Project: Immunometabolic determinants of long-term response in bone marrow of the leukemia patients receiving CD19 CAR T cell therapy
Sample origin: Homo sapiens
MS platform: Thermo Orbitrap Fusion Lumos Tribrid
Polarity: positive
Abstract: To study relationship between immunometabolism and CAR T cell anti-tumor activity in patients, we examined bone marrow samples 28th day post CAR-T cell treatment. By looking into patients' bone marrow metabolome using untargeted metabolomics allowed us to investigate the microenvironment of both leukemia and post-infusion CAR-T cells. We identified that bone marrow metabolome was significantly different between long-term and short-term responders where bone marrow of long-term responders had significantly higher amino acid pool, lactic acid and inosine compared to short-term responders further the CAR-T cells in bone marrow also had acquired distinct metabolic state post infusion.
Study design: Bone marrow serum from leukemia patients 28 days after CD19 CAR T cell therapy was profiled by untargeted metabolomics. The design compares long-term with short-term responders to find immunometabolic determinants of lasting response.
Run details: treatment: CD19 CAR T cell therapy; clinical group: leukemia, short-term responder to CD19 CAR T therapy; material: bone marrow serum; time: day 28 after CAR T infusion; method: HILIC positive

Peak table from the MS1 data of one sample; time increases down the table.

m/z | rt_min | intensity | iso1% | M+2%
160.060 | 9.30 | 5.4e5 | - | -
461.003 | 9.30 | 5.2e5 | - | -
267.062 | 9.30 | 4.6e5 | - | -
146.093 | 9.30 | 4.5e5 | - | -
174.088 | 9.30 | 3.6e5 | - | -
343.047 | 9.30 | 2.7e5 | - | -
144.982 | 9.30 | 2.3e5 | - | -
206.152 | 9.30 | 2.2e5 | - | -
587.121 | 9.30 | 2.1e5 | - | -
365.029 | 9.30 | 2.0e5 | - | -
132.077 | 9.30 | 1.9e5 | - | -
285.119 | 9.30 | 1.8e5 | - | -
117.073 | 9.30 | 1.7e5 | - | -
85.065 | 9.31 | 5.4e5 | - | -
277.103 | 9.31 | 3.5e5 | - | -
132.065 | 9.31 | 3.1e5 | - | -
128.071 | 9.31 | 2.3e5 | - | -
111.055 | 9.32 | 8.9e5 | - | -
212.043 | 9.32 | 8.2e5 | - | -
242.642 | 9.32 | 8.0e5 | - | -
377.169 | 9.32 | 4.1e5 | 18 | -
475.137 | 9.32 | 3.1e5 | - | -
100.076 | 9.32 | 3.0e5 | - | -
162.112 | 9.32 | 2.4e5 | - | -
363.155 | 9.32 | 2.4e5 | - | -
484.276 | 9.33 | 3.3e5 | - | -
312.068 | 9.33 | 2.4e5 | - | -
279.203 | 9.33 | 2.4e5 | - | -
375.224 | 9.34 | 4.1e5 | - | -
134.094 | 9.34 | 2.3e5 | - | -
80.049 | 9.34 | 2.1e5 | - | -
70.065 | 9.35 | 1.1e6 | - | -
255.047 | 9.35 | 8.8e5 | - | -
478.099 | 9.35 | 7.8e5 | 21 | -
106.086 | 9.35 | 4.6e5 | - | -
85.076 | 9.35 | 4.0e5 | - | -
205.155 | 9.35 | 3.4e5 | - | -
72.081 | 9.35 | 3.1e5 | - | -
265.187 | 9.35 | 2.3e5 | - | -
271.104 | 9.35 | 1.8e5 | - | -
88.076 | 9.36 | 3.2e5 | - | -
514.097 | 9.36 | 2.3e5 | - | -
320.109 | 9.36 | 2.0e5 | - | -
302.135 | 9.36 | 1.9e5 | - | -
155.079 | 9.37 | 3.0e5 | - | -
126.136 | 9.38 | 1.3e6 | - | -
125.107 | 9.38 | 6.1e5 | - | -
140.002 | 9.39 | 1.2e6 | - | -
118.086 | 9.39 | 5.8e5 | - | -
249.072 | 9.39 | 3.3e5 | - | -
178.059 | 9.39 | 2.7e5 | - | -
298.138 | 9.39 | 2.6e5 | - | -
500.081 | 9.39 | 2.1e5 | 35 | -
339.079 | 9.39 | 1.9e5 | - | -
223.075 | 9.39 | 1.8e5 | - | -
355.074 | 9.40 | 1.5e6 | 11 | 9
104.992 | 9.40 | 4.4e5 | - | -
377.056 | 9.40 | 3.4e5 | - | -
206.055 | 9.40 | 2.3e5 | - | -
411.100 | 9.40 | 2.1e5 | - | -
262.140 | 9.41 | 6.9e5 | - | -
232.141 | 9.41 | 5.0e5 | - | -
362.131 | 9.41 | 3.1e5 | - | -
290.146 | 9.41 | 2.7e5 | - | -
172.108 | 9.42 | 5.3e5 | - | -
214.119 | 9.42 | 4.2e5 | - | -
130.050 | 9.42 | 3.1e5 | - | -
291.130 | 9.42 | 2.9e5 | - | -
384.089 | 9.42 | 2.5e5 | - | -
111.075 | 9.42 | 2.1e5 | - | -
124.087 | 9.43 | 8.5e5 | - | -
342.016 | 9.43 | 4.1e5 | - | -
275.172 | 9.43 | 4.0e5 | - | -
347.167 | 9.43 | 2.7e5 | - | -
586.033 | 9.43 | 2.4e5 | 27 | -
177.033 | 9.43 | 1.8e5 | - | -
163.108 | 9.44 | 2.6e5 | - | -
151.983 | 9.44 | 2.3e5 | - | -
120.011 | 9.44 | 2.0e5 | - | -
157.074 | 9.45 | 1.7e5 | - | -
441.111 | 9.46 | 3.2e5 | - | -
131.081 | 9.46 | 2.3e5 | - | -
196.010 | 9.46 | 1.8e5 | - | -
319.161 | 9.46 | 1.8e5 | - | -
284.995 | 9.47 | 7.2e5 | - | -
111.055 | 9.47 | 7.0e5 | - | -
130.086 | 9.49 | 1.4e6 | - | -
106.086 | 9.49 | 5.8e5 | - | -
414.038 | 9.49 | 3.1e5 | - | -
104.992 | 9.50 | 5.6e5 | - | -
130.050 | 9.50 | 3.4e5 | - | -
175.053 | 9.50 | 2.0e5 | - | -
399.145 | 9.50 | 1.9e5 | - | -
352.063 | 9.52 | 1.7e5 | - | -
125.107 | 9.53 | 7.2e5 | - | -
118.086 | 9.53 | 6.3e5 | - | -
471.059 | 9.53 | 2.8e5 | - | -
194.118 | 9.53 | 2.7e5 | - | -
484.116 | 9.54 | 1.4e6 | 16 | -
147.076 | 9.54 | 4.4e5 | - | -
506.098 | 9.54 | 3.6e5 | - | -
157.975 | 9.55 | 9.6e5 | - | -
80.131 | 9.55 | 7.9e5 | 6 | -
613.159 | 9.55 | 4.9e5 | - | -
122.081 | 9.55 | 2.1e5 | - | -
106.086 | 9.56 | 5.6e5 | 6 | -
309.166 | 9.56 | 4.5e5 | 15 | -
104.992 | 9.57 | 6.0e5 | - | -
186.995 | 9.58 | 2.0e5 | - | -
180.979 | 9.59 | 3.0e5 | - | -
142.948 | 9.59 | 2.7e5 | - | -
175.001 | 9.59 | 1.8e5 | - | -
200.997 | 9.60 | 1.4e6 | - | -
196.004 | 9.60 | 3.8e5 | - | -
141.983 | 9.60 | 2.7e5 | - | -
280.954 | 9.60 | 2.0e5 | - | -
139.988 | 9.61 | 6.8e5 | - | -
159.970 | 9.61 | 3.5e5 | - | -
268.998 | 9.61 | 1.8e5 | - | -
74.096 | 9.62 | 7.0e5 | - | -
325.161 | 9.62 | 3.3e5 | - | -
173.078 | 9.65 | 1.2e6 | 7 | -
154.977 | 9.65 | 6.0e5 | - | -
201.073 | 9.65 | 1.8e5 | - | -
313.235 | 9.66 | 6.1e5 | 19 | -
125.025 | 9.67 | 5.8e5 | - | -
357.261 | 9.67 | 2.5e5 | - | -
138.027 | 9.67 | 3.8e5 | - | -
126.136 | 9.68 | 1.1e6 | - | -
116.071 | 9.69 | 5.4e5 | - | -
487.214 | 9.72 | 2.2e5 | - | -
408.048 | 9.76 | 3.3e5 | - | -
202.056 | 9.77 | 1.3e6 | 7 | 9
138.027 | 9.77 | 6.2e5 | 15 | -
345.018 | 9.77 | 3.2e5 | - | -
225.009 | 9.77 | 2.3e5 | - | -
183.062 | 9.78 | 1.8e6 | 11 | 15
267.048 | 9.78 | 1.6e6 | - | -
125.025 | 9.78 | 1.1e6 | - | -
123.040 | 9.78 | 8.1e5 | 13 | 17
368.033 | 9.78 | 7.5e5 | - | -
244.032 | 9.78 | 3.4e5 | 27 | 32
327.007 | 9.78 | 2.1e5 | 33 | -
348.039 | 9.78 | 1.9e5 | - | -
325.023 | 9.79 | 4.6e5 | 34 | 27
303.992 | 9.79 | 1.8e5 | - | -
307.013 | 9.80 | 1.0e6 | 28 | 26
143.036 | 9.80 | 8.9e5 | - | -
222.001 | 9.80 | 7.3e5 | - | -
370.031 | 9.80 | 3.0e5 | 37 | -
126.022 | 9.81 | 1.3e6 | 5 | -
299.987 | 9.81 | 8.9e5 | 17 | -
165.001 | 9.81 | 6.5e5 | 15 | -
160.046 | 9.81 | 4.6e5 | 15 | 15
203.007 | 9.81 | 4.4e5 | - | -
369.034 | 9.81 | 3.8e5 | - | -
226.021 | 9.81 | 2.7e5 | 24 | -
449.024 | 9.81 | 1.9e5 | - | -
268.049 | 9.82 | 4.8e5 | - | -
269.045 | 9.82 | 4.2e5 | 19 | 12
409.010 | 9.82 | 3.5e5 | - | -
275.025 | 9.82 | 3.2e5 | - | -
410.011 | 9.82 | 1.8e5 | - | -
266.998 | 9.83 | 4.6e5 | - | -
206.027 | 9.83 | 2.3e5 | - | -
285.008 | 9.83 | 2.2e5 | - | -
389.016 | 9.83 | 2.2e5 | - | -
126.136 | 9.84 | 1.2e6 | - | -
80.131 | 9.84 | 7.9e5 | - | -
104.992 | 9.86 | 3.9e5 | - | -
279.050 | 9.87 | 4.9e5 | - | -
301.032 | 9.88 | 1.7e5 | - | -
247.004 | 9.89 | 8.6e5 | 12 | -
123.040 | 9.89 | 6.1e5 | - | -
139.988 | 9.90 | 5.4e5 | - | -
125.107 | 9.90 | 5.3e5 | - | -
349.001 | 9.90 | 2.2e5 | - | -
329.006 | 9.90 | 2.1e5 | - | -
200.005 | 9.92 | 2.2e5 | - | -
138.027 | 9.93 | 5.4e5 | - | -
342.984 | 9.97 | 2.4e5 | 30 | -
384.010 | 9.97 | 2.2e5 | - | -
202.994 | 9.97 | 2.0e5 | - | -
282.975 | 9.99 | 2.4e5 | - | -
97.991 | 10.00 | 1.8e6 | - | -
319.970 | 10.00 | 2.0e5 | - | -
382.999 | 10.00 | 1.9e5 | - | -
341.001 | 10.00 | 1.7e5 | - | -
322.990 | 10.01 | 1.1e6 | 18 | -
300.024 | 10.01 | 1.1e6 | 13 | -
241.999 | 10.01 | 2.6e5 | - | -
323.040 | 10.02 | 2.5e5 | - | -
358.961 | 10.03 | 4.4e5 | 18 | 15
480.979 | 10.03 | 2.6e5 | - | -
258.998 | 10.03 | 2.4e5 | - | -
440.964 | 10.03 | 1.9e5 | - | -
398.976 | 10.04 | 7.5e5 | 19 | 16
218.984 | 10.04 | 6.3e5 | - | -
240.987 | 10.04 | 5.6e5 | 14 | 19
440.003 | 10.04 | 3.8e5 | 20 | -
